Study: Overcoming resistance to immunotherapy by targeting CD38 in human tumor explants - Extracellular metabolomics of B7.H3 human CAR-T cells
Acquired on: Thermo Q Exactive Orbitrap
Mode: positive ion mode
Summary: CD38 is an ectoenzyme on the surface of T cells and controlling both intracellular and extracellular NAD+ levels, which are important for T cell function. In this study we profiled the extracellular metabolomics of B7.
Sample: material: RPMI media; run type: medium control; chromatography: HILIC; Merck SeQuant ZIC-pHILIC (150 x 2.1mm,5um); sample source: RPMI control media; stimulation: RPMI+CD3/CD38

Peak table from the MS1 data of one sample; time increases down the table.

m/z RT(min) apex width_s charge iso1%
150.053 6.39 2.3e6 14 - -
151.055 6.39 1.5e6 21 - -
388.190 6.39 6.2e5 18 - -
150.011 6.39 5.4e5 17 - -
157.072 6.39 4.6e5 18 - -
189.087 6.39 4.1e5 28 - -
183.077 6.39 2.8e5 25 - -
155.069 6.41 2.0e6 22 - -
153.058 6.41 1.4e6 9 - -
118.123 6.41 1.3e6 7 - -
133.027 6.41 8.2e5 17 - -
156.066 6.41 3.0e5 14 - -
307.111 6.41 2.6e5 35 - -
188.063 6.43 5.4e5 12 - -
128.954 6.43 4.0e5 52 - -
142.098 6.43 4.0e5 23 - -
74.060 6.43 3.4e5 17 - -
150.064 6.45 2.2e6 21 - -
138.055 6.45 2.1e6 17 1 9
156.077 6.45 5.2e5 22 - -
218.121 6.45 4.9e5 15 - -
150.039 6.45 3.0e5 22 - -
207.104 6.47 3.3e5 5 - -
130.050 6.49 3.0e6 14 - -
196.097 6.49 3.7e5 22 - -
167.082 6.49 3.1e5 56 - -
402.160 6.49 2.9e5 7 - -
172.078 6.49 2.9e5 10 - -
334.093 6.49 2.7e5 9 - -
150.054 6.50 2.2e6 7 - -
253.109 6.50 1.4e6 9 - -
374.109 6.50 1.1e6 12 1 13
270.135 6.50 8.2e5 10 - -
213.123 6.50 6.4e5 20 - -
241.082 6.50 5.9e5 32 - -
150.109 6.50 5.8e5 13 - -
199.064 6.50 5.0e5 14 - -
282.049 6.50 3.7e5 12 - -
252.113 6.50 3.7e5 6 - -
113.048 6.50 3.2e5 5 - -
274.094 6.50 2.7e5 8 - -
237.113 6.50 2.7e5 9 - -
228.036 6.50 2.6e5 24 - -
266.075 6.52 2.3e6 14 1 9
238.109 6.52 1.1e6 10 - -
275.091 6.52 9.0e5 9 - -
221.113 6.52 6.7e5 18 - -
373.113 6.52 5.3e5 12 - -
130.061 6.52 4.8e5 14 - -
126.055 6.52 4.5e5 65 - -
142.123 6.52 4.0e5 99 - -
174.113 6.52 3.0e5 15 - -
322.043 6.52 2.6e5 9 - -
269.139 6.52 2.6e5 8 - -
487.179 6.54 2.4e6 10 1 20
204.087 6.54 1.6e6 27 - -
178.123 6.54 8.8e5 22 - -
230.102 6.54 8.6e5 20 - -
232.082 6.54 7.6e5 20 1 12
203.082 6.54 7.2e5 37 - -
222.097 6.54 6.8e5 30 - -
374.136 6.54 4.8e5 9 - -
348.066 6.54 4.3e5 13 - -
263.124 6.54 2.7e5 15 - -
90.055 6.56 9.2e5 27 - -
186.076 6.56 8.2e5 24 - -
187.144 6.56 3.6e5 53 - -
334.178 6.56 3.1e5 13 - -
261.108 6.56 2.8e5 16 - -
141.066 6.60 2.3e6 15 1 8
173.137 6.60 2.7e5 31 - -
159.077 6.62 1.8e6 13 1 8
111.055 6.64 4.0e5 35 - -
160.097 6.66 1.0e6 20 - -
269.124 6.66 7.7e5 27 1 13
178.108 6.66 5.7e5 16 - -
261.121 6.66 5.1e5 34 - -
166.098 6.66 3.5e5 54 - -
226.180 6.66 3.4e5 43 - -
279.159 6.66 3.3e5 60 - -
302.152 6.66 3.3e5 14 - -
205.132 6.66 2.9e5 19 - -
194.118 6.68 7.7e5 48 1 22
245.066 6.68 3.8e5 39 - -
309.127 6.70 1.6e6 6 - -
112.087 6.70 1.2e6 7 - -
160.043 6.70 1.1e6 6 - -
353.117 6.70 1.1e6 6 - -
176.071 6.70 6.2e5 7 - -
110.071 6.70 4.3e5 15 - -
140.082 6.70 4.2e5 6 - -
128.107 6.70 4.1e5 68 - -
98.071 6.70 3.6e5 5 - -
138.066 6.70 3.2e5 7 - -
240.142 6.70 3.2e5 38 - -
167.090 6.70 3.1e5 10 - -
113.071 6.70 2.8e5 13 - -
177.087 6.72 7.1e5 13 - -
224.113 6.72 3.3e5 17 - -
130.086 6.74 2.7e6 7 - -
114.092 6.74 1.7e6 46 - -
234.077 6.74 1.6e6 36 1 9
171.077 6.74 5.2e5 39 - -
102.091 6.74 3.3e5 14 - -
290.123 6.74 3.3e5 46 - -
193.134 6.74 3.0e5 57 - -
239.139 6.76 2.2e6 54 - -
158.154 6.76 1.8e6 23 1 10
186.160 6.76 1.4e6 38 1 11
205.104 6.76 7.1e5 13 - -
286.105 6.76 6.6e5 15 - -
154.086 6.76 5.2e5 20 - -
236.055 6.76 4.8e5 27 - -
222.088 6.76 4.7e5 29 - -
145.072 6.76 4.6e5 13 - -
250.092 6.76 4.5e5 38 - -
237.087 6.77 1.0e6 21 1 14
243.060 6.77 5.4e5 12 - -
109.101 6.79 4.5e5 43 - -
133.072 6.79 3.1e5 13 - -
276.090 6.81 7.9e5 24 - -
146.045 6.81 6.0e5 14 - -
200.053 6.81 5.8e5 13 - -
171.149 6.81 4.1e5 105 - -
283.122 6.81 3.9e5 50 - -
267.059 6.83 4.6e5 16 - -
188.056 6.83 3.5e5 13 - -
509.219 6.85 9.9e5 17 1 21
134.081 6.85 7.1e5 16 - -
168.138 6.85 5.0e5 54 - -
185.092 6.87 1.5e6 35 - -
74.024 6.87 1.3e6 15 - -
195.106 6.87 1.3e6 17 1 13
149.100 6.87 1.2e6 15 - -
228.196 6.87 1.1e6 59 - -
198.074 6.87 3.6e5 16 - -
198.124 6.87 3.2e5 15 - -
102.066 6.87 2.7e5 14 - -
158.118 6.93 2.5e6 14 1 9
172.133 6.93 2.4e6 56 - -
144.982 6.93 1.3e6 37 - -
203.139 6.93 1.1e6 16 - -
162.113 6.93 9.9e5 15 - -
267.145 6.93 5.6e5 14 1 15
199.058 6.93 5.5e5 23 - -
155.107 6.93 4.0e5 46 - -
132.077 6.93 3.6e5 6 - -
125.107 6.93 3.1e5 30 - -
169.134 6.93 2.8e5 48 - -
156.077 6.95 1.1e6 28 - -
116.107 6.95 8.9e5 9 - -
309.127 6.95 6.8e5 5 - -
206.078 6.95 4.8e5 27 - -
166.052 6.95 3.9e5 27 - -
275.124 6.95 2.7e5 13 - -
146.981 6.97 5.7e5 33 - -
202.180 6.97 4.5e5 75 - -
225.135 6.97 3.8e5 13 - -
238.165 6.97 3.6e5 12 - -
195.038 6.97 3.4e5 12 - -
84.081 6.97 3.3e5 20 - -
132.066 6.97 2.9e5 59 - -
88.076 6.99 2.0e6 7 - -
144.102 6.99 9.4e5 19 - -
300.645 6.99 4.4e5 29 2 32
168.077 7.01 1.4e6 13 - -
687.215 7.01 4.9e5 13 1 40
182.093 7.01 4.5e5 14 - -
413.142 7.01 3.5e5 12 - -
173.056 7.01 2.8e5 10 - -
186.088 7.03 1.4e6 12 - -
328.160 7.03 7.3e5 7 - -
214.083 7.03 6.0e5 10 - -
219.098 7.03 5.1e5 10 - -
333.090 7.03 5.0e5 15 - -
164.128 7.03 4.7e5 12 - -
258.991 7.03 4.0e5 29 - -
257.124 7.03 3.7e5 9 - -
291.640 7.05 2.1e6 33 2 29
367.150 7.05 1.9e6 20 1 18
227.103 7.05 1.1e6 10 - -
107.967 7.05 5.0e5 26 - -
155.082 7.05 4.8e5 20 - -
344.182 7.05 4.3e5 6 - -
101.107 7.05 3.4e5 24 - -
216.123 7.07 8.4e5 12 - -
201.040 7.07 8.3e5 13 - -
234.134 7.07 3.8e5 10 - -
124.024 7.07 3.2e5 21 - -
309.127 7.07 3.2e5 8 - -
201.074 7.07 3.0e5 8 - -
244.118 7.09 9.5e5 10 - -
181.053 7.09 4.4e5 9 - -
420.123 7.09 4.3e5 5 - -
215.041 7.09 2.7e5 7 - -
118.120 7.10 7.3e5 8 - -
325.038 7.10 7.2e5 7 - -
527.184 7.10 3.4e5 5 - -
344.071 7.10 2.8e5 7 - -
174.014 7.12 2.9e6 7 - -
